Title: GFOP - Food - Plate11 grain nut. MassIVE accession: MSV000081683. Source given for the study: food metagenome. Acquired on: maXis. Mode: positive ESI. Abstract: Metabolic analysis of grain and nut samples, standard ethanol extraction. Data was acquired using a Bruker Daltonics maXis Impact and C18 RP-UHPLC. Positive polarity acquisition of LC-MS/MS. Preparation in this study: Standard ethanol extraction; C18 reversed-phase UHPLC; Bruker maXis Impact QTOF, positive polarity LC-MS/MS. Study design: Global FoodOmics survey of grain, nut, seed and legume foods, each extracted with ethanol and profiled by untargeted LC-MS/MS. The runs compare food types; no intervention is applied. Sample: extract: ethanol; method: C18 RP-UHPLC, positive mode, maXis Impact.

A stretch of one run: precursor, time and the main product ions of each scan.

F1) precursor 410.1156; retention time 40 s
big peaks, > 30 %: 317.0549. mid-size peaks, 10–30 %: 81.0338; 237.0280; 299.0439; 318.0583; 359.0660. small peaks, ≤ 10 %: 201.0060; 219.0175; 280.0698; 319.0525; 321.0475; 335.0688; 360.0664.

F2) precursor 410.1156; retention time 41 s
big peaks, > 30 %: 317.0552. mid-size peaks, 10–30 %: 81.0336; 237.0286; 299.0442; 318.0587; 359.0642. small peaks, ≤ 10 %: 201.0069; 219.0174; 280.0709; 319.0592; 335.0643; 360.0663.

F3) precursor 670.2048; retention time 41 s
big peaks, > 30 %: 280.0702; 359.0655; 622.0296. mid-size peaks, 10–30 %: 81.0338; 317.0546; 360.0681. small peaks, ≤ 10 %: 281.0737; 282.0663; 299.0464; 361.0702; 363.0582; 419.0857; 623.0299.

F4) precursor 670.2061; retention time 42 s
big peaks, > 30 %: 280.0709; 317.0545; 359.0649; 622.0295. mid-size peaks, 10–30 %: 81.0337; 360.0688; 623.0327. small peaks, ≤ 10 %: 281.0741; 283.0817; 299.0457; 318.0598; 410.1276; 540.0068; 558.0143; 624.0356.

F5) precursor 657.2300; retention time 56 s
big peaks, > 30 %: 188.0707; 205.0968. mid-size peaks, 10–30 %: 189.0734. small peaks, ≤ 10 %: 139.0388; 146.0587; 206.1001; 291.0868.

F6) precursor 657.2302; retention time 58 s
big peaks, > 30 %: 188.0706; 205.0962. mid-size peaks, 10–30 %: 189.0735. small peaks, ≤ 10 %: 139.0394; 144.0823; 146.0609; 159.0915; 206.0985; 291.0877.

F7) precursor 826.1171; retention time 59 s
big peaks, > 30 %: 622.0288. mid-size peaks, 10–30 %: 188.0706; 205.0967; 623.0302. small peaks, ≤ 10 %: 189.0723; 206.0997; 624.0339.

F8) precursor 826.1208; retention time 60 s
big peaks, > 30 %: 622.0291. mid-size peaks, 10–30 %: 188.0705; 205.0974; 623.0294. small peaks, ≤ 10 %: 189.0758; 203.0539; 624.0385.

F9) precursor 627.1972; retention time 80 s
big peaks, > 30 %: 351.0858; 624.0339. mid-size peaks, 10–30 %: 333.0765; 352.0913; 625.0312; 627.1974. small peaks, ≤ 10 %: 149.0624; 186.0088; 204.0170; 278.1073; 295.1299; 306.0664; 334.0771; 353.0845; 479.9893; 542.0165; 560.0292; 623.0291.

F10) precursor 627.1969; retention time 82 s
big peaks, > 30 %: 351.0860; 624.0326. mid-size peaks, 10–30 %: 333.0775; 352.0870; 625.0349; 627.1996. small peaks, ≤ 10 %: 204.0191; 542.0214; 560.0167; 623.0303.

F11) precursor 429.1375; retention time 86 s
big peaks, > 30 %: 429.1356. mid-size peaks, 10–30 %: 317.0547. small peaks, ≤ 10 %: 140.0684; 219.0143; 237.0304; 283.0801; 299.0437; 318.0539; 427.1565.

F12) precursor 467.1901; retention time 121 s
big peaks, > 30 %: 139.0389; 259.0594; 467.1890. mid-size peaks, 10–30 %: 153.0165; 231.0665; 287.0562. small peaks, ≤ 10 %: 123.0433; 149.0249; 221.0857; 241.0452; 260.0609; 305.0702; 305.1024.

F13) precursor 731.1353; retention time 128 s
big peaks, > 30 %: 317.0559; 359.0664. mid-size peaks, 10–30 %: 299.0436; 318.0575; 360.0671; 385.0431; 401.0747. small peaks, ≤ 10 %: 335.0683; 341.0528; 384.9941; 386.0511; 403.0529; 569.0103; 601.1426.

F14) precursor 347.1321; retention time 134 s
big peaks, > 30 %: 301.1262. mid-size peaks, 10–30 %: 185.0763; 203.0528; 302.1309; 347.1290. small peaks, ≤ 10 %: 237.0275; 285.1398; 303.1302.

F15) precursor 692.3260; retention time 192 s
big peaks, > 30 %: 409.1830; 411.1622. mid-size peaks, 10–30 %: 410.1886; 412.1588; 427.1342. small peaks, ≤ 10 %: 136.0703; 201.0870; 233.1289; 284.1271; 401.1790; 419.1980; 447.1834; 527.1574; 546.2526.

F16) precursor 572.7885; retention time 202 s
big peaks, > 30 %: 572.7867. mid-size peaks, 10–30 %: 516.2461; 516.7474. small peaks, ≤ 10 %: 70.0660; 88.0390; 115.0888; 136.0740; 189.1233; 215.1150; 255.1069; 267.0468; 301.1162; 328.1956; 355.1583; 450.7507; 458.2084; 478.7320; 515.3302; 517.2513.

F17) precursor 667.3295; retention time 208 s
big peaks, > 30 %: 233.1299; 261.1244; 622.0280. mid-size peaks, 10–30 %: 228.1351; 360.1904; 623.0317. small peaks, ≤ 10 %: 136.0753; 234.1348; 247.1079; 262.1255; 263.1356; 292.1339; 293.1143; 310.1382; 409.2104; 410.2125; 477.9979; 488.2466; 540.0154; 558.0082; 621.9294; 624.0412.

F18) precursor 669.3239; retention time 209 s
big peaks, > 30 %: 233.1305; 261.1254; 622.0302. mid-size peaks, 10–30 %: 310.1429; 360.1864; 623.0282; 667.2930; 669.3192. small peaks, ≤ 10 %: 136.0765; 228.1367; 234.1285; 235.1405; 247.1089; 262.1326; 292.1283; 293.1137; 294.1173; 361.1947; 409.2104; 477.9920; 488.2527; 540.0099.

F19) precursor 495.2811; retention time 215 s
big peaks, > 30 %: 136.0755; 237.1237. mid-size peaks, 10–30 %: 137.0771; 173.1281; 295.1645. small peaks, ≤ 10 %: 128.1064; 183.1112; 201.1225; 219.1136; 233.1262; 238.1269; 247.1094; 249.1610; 261.1277; 265.1192; 319.1804; 346.1774; 396.2158.

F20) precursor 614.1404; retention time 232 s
big peaks, > 30 %: 287.0545; 331.1005; 379.0333. mid-size peaks, 10–30 %: 288.0591; 303.0499; 326.0629; 361.0236; 403.0321. small peaks, ≤ 10 %: 85.0282; 129.0524; 187.0625; 244.0356; 253.0375; 262.0403; 289.0606; 308.0332; 309.0328; 317.0549; 325.0038; 332.1050; 343.0115; 362.0262; 380.0332; 385.0247; 387.0468; 417.0524; 429.0547; 460.0843; 471.0716; 471.0918; 472.0857; 487.0573; 505.0601; 531.0830; 532.0862; 561.0903.

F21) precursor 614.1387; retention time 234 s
big peaks, > 30 %: 303.0489; 331.0984. mid-size peaks, 10–30 %: 287.0553; 321.2106; 326.0712; 379.0344; 399.2143; 454.2538.

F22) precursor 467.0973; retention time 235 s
big peaks, > 30 %: 283.0237; 315.0486. mid-size peaks, 10–30 %: 284.0259; 303.0493; 435.0699; 465.2664. small peaks, ≤ 10 %: 123.0458; 285.0315; 297.0353; 313.0268; 316.0511; 417.0718; 436.0738; 465.2259; 467.0952.

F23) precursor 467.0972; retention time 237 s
big peaks, > 30 %: 283.0226; 315.0481. mid-size peaks, 10–30 %: 284.0311; 435.0717. small peaks, ≤ 10 %: 185.0426; 285.0363; 287.0504; 297.0382; 303.0474; 308.0354; 309.0378; 311.0156; 316.0533; 361.0211; 379.0374; 436.0749; 465.2682; 467.0948.

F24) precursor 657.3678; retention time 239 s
big peaks, > 30 %: 657.3655. small peaks, ≤ 10 %: 657.2451.

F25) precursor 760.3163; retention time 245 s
big peaks, > 30 %: 97.0280; 120.0449; 234.0769; 252.0874. mid-size peaks, 10–30 %: 216.0644; 235.0768. small peaks, ≤ 10 %: 98.0354; 121.0475; 150.0483; 285.1832; 330.1776; 347.1895; 467.2244.

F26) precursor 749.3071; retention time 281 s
big peaks, > 30 %: 344.0870; 580.2641; 580.7656. mid-size peaks, 10–30 %: 263.0604; 335.0797; 423.0816; 525.1119; 571.2586; 571.7613; 581.2633; 687.1677. small peaks, ≤ 10 %: 85.0287; 127.0395; 145.0491; 191.0385; 200.0440; 203.1786; 254.0567; 264.0630; 275.0600; 279.0344; 326.0770; 345.0894; 349.0716; 353.0914; 363.0609; 381.0674; 424.0813; 526.1204; 562.2521; 572.2649; 581.7653; 582.2616; 688.1747.

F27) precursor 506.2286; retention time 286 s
big peaks, > 30 %: 279.0391; 321.0488. mid-size peaks, 10–30 %: 145.0492; 203.1792; 219.0191; 237.0283; 261.0274; 280.0438. small peaks, ≤ 10 %: 158.9993; 163.0568; 175.1505; 177.0075; 189.1646; 191.1778; 201.0057; 221.1551; 297.0539; 347.0868; 423.3251; 424.3242; 441.3417.

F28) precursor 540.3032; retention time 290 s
big peaks, > 30 %: 283.1398. mid-size peaks, 10–30 %: 141.0175; 168.0783; 220.1111; 284.1431; 423.3610. small peaks, ≤ 10 %: 85.0282; 116.0658; 159.0321; 189.1700; 238.1219; 265.1330; 301.1514; 362.2588; 441.3757.

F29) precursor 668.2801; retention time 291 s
big peaks, > 30 %: 263.0607; 423.0820; 525.1134; 622.0294. mid-size peaks, 10–30 %: 272.0655; 279.0385; 363.0597; 381.0711; 437.3422; 490.2318; 490.7350; 499.2393; 507.1007; 526.1162; 623.0309; 665.3109. small peaks, ≤ 10 %: 145.0457; 149.1348; 161.1333; 177.1650; 189.1647; 191.0380; 203.1815; 219.0134; 233.0509; 254.0548; 264.0612; 335.0249; 409.3466; 424.0876; 465.0986; 481.2266; 491.2439; 499.7413; 527.1185; 666.3175.

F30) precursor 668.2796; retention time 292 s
big peaks, > 30 %: 263.0614; 525.1129; 622.0283. mid-size peaks, 10–30 %: 85.0278; 127.0377; 145.0518; 203.1819; 272.0643; 279.0382; 335.0278; 363.0599; 423.0783; 483.1023; 490.2346; 499.2308; 526.1138; 621.2911; 623.0330. small peaks, ≤ 10 %: 175.1513; 207.1763; 219.0166; 254.0554; 321.0517; 335.0920; 381.0682; 437.3424; 455.3516; 481.2253; 490.7360; 499.7391; 527.1252; 540.0071; 543.1227; 622.2841; 665.2956; 666.2872.
